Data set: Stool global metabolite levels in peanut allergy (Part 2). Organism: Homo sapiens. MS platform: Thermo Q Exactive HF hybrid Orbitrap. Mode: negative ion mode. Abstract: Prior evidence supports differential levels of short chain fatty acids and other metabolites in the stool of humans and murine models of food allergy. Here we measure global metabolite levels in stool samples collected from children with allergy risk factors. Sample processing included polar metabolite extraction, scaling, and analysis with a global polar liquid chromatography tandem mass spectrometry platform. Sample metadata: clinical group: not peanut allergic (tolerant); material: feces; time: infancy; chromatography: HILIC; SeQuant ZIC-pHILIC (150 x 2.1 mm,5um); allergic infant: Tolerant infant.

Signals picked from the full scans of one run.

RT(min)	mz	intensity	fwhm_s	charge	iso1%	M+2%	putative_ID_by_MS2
2.78	301.6271	1.2e6	12	2	32	-
2.78	481.2988	1.2e6	16	1	29	-
2.78	288.1214	9.5e5	16	2	33	-
2.78	309.2795	7.2e5	16	1	23	-
2.78	497.2940	6.5e5	16	1	33	-
2.78	269.6280	6.5e5	16	2	34	-
2.78	311.2954	5.6e5	15	-	-	-
2.78	241.1170	4.4e5	19	-	-	-
2.78	287.6110	4.0e5	14	-	-	-
2.78	277.1462	3.3e5	21	2	32	-
2.78	329.2480	3.0e5	10	-	-	-
2.81	283.2641	2.7e7	16	1	14	1
2.81	311.1685	1.1e7	14	1	13	3	C17H27O3S-
2.81	303.2327	9.1e6	14	1	16	2
2.81	297.1529	4.3e6	12	1	15	4
2.81	327.2328	1.4e6	14	1	23	-
2.81	255.3059	1.1e6	8	1	17	-
2.81	305.2483	8.1e5	16	1	27	-
2.81	308.1372	7.7e5	17	-	-	-
2.81	255.1614	5.7e5	14	1	19	-
2.81	287.1138	5.6e5	14	-	-	-
2.81	281.1658	4.2e5	19	-	-	-
2.81	307.1295	4.1e5	14	2	23	-
2.81	327.2536	3.3e5	16	-	-	-
2.81	300.1398	3.3e5	12	-	-	-
2.81	423.2054	3.3e5	14	-	-	-
2.81	405.1950	3.0e5	16	1	41	-
2.84	255.2329	1.5e8	17	1	17	1
2.84	281.2486	1.1e8	16	1	19	1
2.84	279.2330	6.1e7	17	1	17	-
2.84	269.2485	1.1e6	16	1	18	-
2.84	247.1355	4.8e5	16	2	52	-
2.84	407.2105	3.7e5	16	1	28	-
2.84	306.1764	3.1e5	20	-	-	-
2.84	289.1295	2.8e5	12	2	35	-
2.87	277.2173	3.3e6	16	1	15	-
2.87	255.3073	1.2e6	16	1	16	-
2.87	302.6161	9.7e5	14	2	21	-
2.87	307.6901	8.4e5	17	2	31	-
2.87	299.3516	8.4e5	14	-	-	-
2.87	355.2852	7.9e5	16	1	25	-
2.87	411.1846	5.0e5	12	-	-	-
2.87	106.0400	4.7e5	12	-	-	-
2.87	309.6242	4.7e5	14	2	34	-
2.87	316.1344	4.3e5	22	2	51	-
2.87	295.1113	4.1e5	17	-	-	-
2.87	373.2228	3.7e5	19	-	-	-
2.87	227.2626	3.1e5	14	-	-	-
2.87	321.7062	2.9e5	16	-	-	-
2.90	299.2591	1.2e8	16	1	19	1
2.90	227.2013	3.7e7	16	1	12	1
2.90	297.2435	7.1e6	16	1	14	-
2.90	255.1583	1.2e6	12	-	-	-
2.90	253.2174	1.1e6	17	1	19	-
2.90	281.1622	8.0e5	16	1	20	-
2.90	293.2122	7.4e5	16	1	26	-
2.90	239.1198	7.0e5	17	2	28	-
2.90	225.1857	5.4e5	14	-	-	-
2.90	269.2122	4.7e5	16	-	-	-
2.90	302.6170	4.2e5	20	2	49	-
2.90	301.2384	4.2e5	16	-	-	-
2.90	279.1476	4.0e5	12	-	-	-
2.90	315.1268	3.5e5	20	2	55	-
2.90	267.2328	2.8e5	16	-	-	-
2.92	295.2278	2.4e6	14	1	16	-
2.92	241.2171	1.3e6	14	1	17	-
2.92	328.1620	1.2e6	14	2	30	-
2.92	292.6673	1.1e6	17	2	30	-
2.92	199.1187	9.9e5	10	-	-	-
2.92	306.6827	9.3e5	19	2	36	-
2.92	296.1189	8.2e5	17	2	27	-
2.92	322.2749	8.1e5	15	1	25	-
2.92	293.6752	7.5e5	16	2	26	-
2.92	240.1277	7.0e5	13	2	30	-
2.92	299.3547	5.5e5	13	-	-	-
2.92	513.2888	5.2e5	19	1	37	-
2.92	397.2052	5.2e5	14	-	-	-
2.92	291.1241	5.0e5	17	2	40	-
2.92	281.3360	4.3e5	22	-	-	-
2.92	285.2435	4.2e5	13	-	-	-
2.92	320.6986	4.2e5	19	-	-	-
2.92	277.6257	3.7e5	15	-	-	-
2.92	223.1701	3.3e5	14	-	-	-
2.92	227.1390	3.3e5	10	-	-	-
2.92	323.2223	3.3e5	14	-	-	-
2.92	298.2751	3.0e5	15	-	-	-
2.96	199.1699	1.1e8	14	1	13	-
2.96	271.2279	2.1e6	12	1	18	-
2.96	257.1755	1.2e6	13	1	19	-
2.96	241.1806	1.0e6	13	-	-	-
2.96	266.5880	1.0e6	12	2	23	-
2.96	515.3045	9.6e5	17	1	35	-
2.96	319.6904	9.2e5	17	2	40	-
2.96	305.6749	8.7e5	17	-	-	-
2.96	300.3487	8.2e5	9	-	-	-
2.96	515.2287	7.3e5	13	1	34	-
2.96	309.2070	6.8e5	17	1	21	-
2.96	328.6959	6.5e5	20	2	48	-
2.96	299.1682	4.2e5	19	1	34	-
2.96	267.1962	3.6e5	14	-	-	-
2.96	313.6723	3.5e5	15	2	58	-
2.96	279.6141	2.9e5	16	-	-	-
2.99	226.1120	6.1e7	15	2	27	-
2.99	453.2315	3.1e6	12	1	24	4
2.99	313.2383	2.2e6	15	1	20	-
2.99	311.2227	2.1e6	15	1	18	-
2.99	238.0772	2.0e6	14	2	23	-
2.99	199.2200	1.1e6	8	1	12	-
2.99	315.2537	9.9e5	12	1	15	-
2.99	254.1254	7.1e5	15	2	24	-
2.99	413.1996	7.0e5	14	1	25	-
2.99	239.1650	6.9e5	17	2	24	-
2.99	352.0858	6.8e5	14	-	-	-
2.99	327.6882	4.8e5	20	2	44	-
2.99	254.6227	4.3e5	12	2	43	-
2.99	279.6593	4.0e5	17	2	39	-
2.99	315.6880	3.8e5	20	-	-	-
2.99	299.2018	3.4e5	14	-	-	-
2.99	300.3558	3.1e5	14	-	-	-
2.99	240.1728	2.9e5	22	2	44	-
3.01	227.1098	2.1e6	12	2	24	-
3.01	233.1196	1.4e6	13	2	27	-
3.01	262.1680	8.1e5	15	2	20	-
3.01	239.0851	8.0e5	15	2	36	-
3.01	427.1789	7.3e5	15	1	20	-
3.01	314.6800	6.8e5	18	2	48	-
3.01	215.1649	5.2e5	15	-	-	-
3.01	291.6595	4.8e5	18	2	47	-
3.01	297.1271	4.6e5	17	2	37	-
3.01	243.1964	4.3e5	15	-	-	-
3.01	227.1466	3.6e5	13	-	-	-
3.01	429.1948	3.5e5	15	-	-	-
3.01	311.1860	3.1e5	12	-	-	-
3.01	278.6516	3.1e5	22	2	36	-
3.01	219.1054	2.8e5	8	-	-	-
3.04	171.1384	1.1e7	11	1	5	-
3.04	227.1196	4.1e6	11	2	20	-
3.04	345.2103	4.0e6	13	1	15	3	C18H33O4S-
3.04	255.1331	1.4e6	17	2	26	-
3.04	266.6063	1.3e6	11	2	25	-
3.04	199.1204	6.5e5	10	-	-	-
3.04	199.2216	6.2e5	13	1	20	-
3.04	257.1393	6.1e5	15	-	-	-
3.04	531.2993	6.1e5	15	1	29	-
3.04	226.0520	4.0e5	8	2	36	-
3.04	226.1744	3.8e5	15	2	41	-
3.04	213.1493	3.6e5	15	-	-	-
3.04	238.1571	3.3e5	23	-	-	-
3.04	241.5969	3.2e5	13	-	-	-
3.04	443.1738	3.0e5	11	-	-	-
3.06	213.0858	2.6e6	11	2	18	-
3.10	225.1042	2.8e6	15	2	17	-
3.10	294.1481	1.1e6	13	2	35	-
3.10	349.0021	9.6e5	13	1	18	-
3.10	206.0780	3.9e5	13	-	-	-
3.10	232.1117	3.2e5	20	-	-	-
3.12	157.1228	6.2e5	13	-	-	-
3.12	293.1400	5.8e5	22	2	29	-
3.12	212.1414	3.4e5	23	2	38	-
3.12	268.1679	3.1e5	35	-	-	-
3.12	231.1234	2.8e5	11	-	-	-
3.14	375.1846	1.2e6	17	1	14	-
3.14	261.1783	5.2e5	26	2	34	-
3.20	201.1129	3.7e6	11	1	6	-
3.20	213.1041	1.9e6	14	2	18	-
3.23	187.0882	6.3e6	16	2	13	-
3.23	143.1071	6.6e5	11	-	-	-
3.25	329.2336	6.2e6	13	1	13	1
3.25	389.2698	1.1e6	19	1	23	-
3.25	248.1703	6.1e5	28	-	-	-
3.25	263.1305	6.0e5	19	-	-	-
3.28	252.5726	4.9e6	13	1	2	-
3.28	253.0740	6.3e5	13	2	16	-
3.30	233.1017	1.7e6	25	2	24	-
3.30	403.2700	5.8e5	16	1	20	-
3.30	186.0806	3.6e5	11	2	15	-
3.30	212.0962	3.5e5	14	2	21	-
3.33	245.5646	1.4e6	11	2	22	-
3.33	247.1626	1.4e6	27	2	25	-
3.33	445.1898	5.3e5	14	1	20	-
3.33	211.1336	3.1e5	35	-	-	-
3.36	187.0066	9.8e6	11	1	4	2
3.36	246.0748	2.8e6	12	2	18	-
3.38	272.1292	3.6e5	12	-	-	-
3.41	295.1557	1.6e7	10	2	30	-
3.41	253.0645	2.3e6	12	2	18	-
3.41	591.3187	1.9e6	10	1	33	5
3.41	262.6200	7.6e5	12	-	-	-
3.41	129.0912	7.1e5	12	-	-	-
3.41	325.2017	6.2e5	16	1	21	-
3.41	795.4523	4.7e5	18	1	63	-
3.41	300.3529	4.6e5	24	-	-	-
3.41	437.2011	4.3e5	16	2	59	-
3.41	195.0771	3.7e5	10	-	-	-
3.41	164.9775	3.2e5	8	-	-	-
3.44	234.1095	6.1e7	12	2	27	-
3.44	391.2857	4.5e7	14	1	24	2
3.44	199.0702	1.5e7	9	2	18	-
3.44	294.1479	9.7e6	9	2	27	-
3.44	199.0757	6.9e6	12	1	7	-
